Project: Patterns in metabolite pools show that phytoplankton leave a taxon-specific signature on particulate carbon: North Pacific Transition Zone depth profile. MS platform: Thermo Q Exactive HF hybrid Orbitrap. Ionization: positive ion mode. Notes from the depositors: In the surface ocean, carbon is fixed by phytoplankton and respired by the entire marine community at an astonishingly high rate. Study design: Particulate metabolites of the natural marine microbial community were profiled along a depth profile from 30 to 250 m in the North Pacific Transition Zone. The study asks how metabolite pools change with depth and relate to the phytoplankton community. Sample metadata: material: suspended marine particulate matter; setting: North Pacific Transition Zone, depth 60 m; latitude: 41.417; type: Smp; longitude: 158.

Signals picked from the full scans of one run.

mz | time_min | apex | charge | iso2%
183.160 | 15.98 | 3.2e4 | - | -
190.108 | 16.00 | 3.5e4 | - | -
274.274 | 16.01 | 3.2e4 | - | -
364.945 | 16.03 | 3.2e4 | - | -
227.504 | 16.04 | 3.6e4 | - | -
144.113 | 16.06 | 3.2e4 | - | -
223.096 | 16.13 | 4.2e4 | - | -
468.904 | 16.16 | 6.9e4 | - | -
521.898 | 16.19 | 4.5e4 | - | -
190.050 | 16.19 | 4.3e4 | - | -
142.048 | 16.19 | 3.7e4 | - | -
108.081 | 16.22 | 3.2e4 | - | -
365.958 | 16.25 | 3.5e4 | - | -
167.123 | 16.27 | 8.5e4 | - | -
115.060 | 16.27 | 7.6e4 | - | -
73.077 | 16.27 | 4.5e4 | - | -
119.069 | 16.28 | 3.8e4 | - | -
167.050 | 16.28 | 3.6e4 | - | -
154.097 | 16.31 | 4.2e4 | - | -
111.056 | 16.34 | 2.4e5 | - | -
470.902 | 16.36 | 4.3e4 | - | -
120.102 | 16.36 | 3.7e4 | - | -
296.046 | 16.41 | 1.1e5 | - | -
213.094 | 16.41 | 5.2e4 | - | -
469.905 | 16.41 | 3.6e4 | - | -
193.002 | 16.41 | 3.2e4 | - | -
308.091 | 16.44 | 3.2e4 | - | -
167.107 | 16.45 | 3.6e4 | - | -
113.060 | 16.45 | 3.2e4 | - | -
318.112 | 16.48 | 6.2e4 | - | -
401.248 | 16.48 | 3.6e4 | - | -
154.044 | 16.48 | 3.2e4 | - | -
162.103 | 16.48 | 3.2e4 | - | -
111.056 | 16.50 | 2.5e5 | - | -
168.077 | 16.50 | 3.7e4 | - | -
184.037 | 16.50 | 3.5e4 | - | -
277.199 | 16.51 | 3.8e4 | - | -
236.916 | 16.53 | 8.1e4 | - | -
139.028 | 16.53 | 3.5e4 | - | -
181.082 | 16.54 | 4.9e4 | - | -
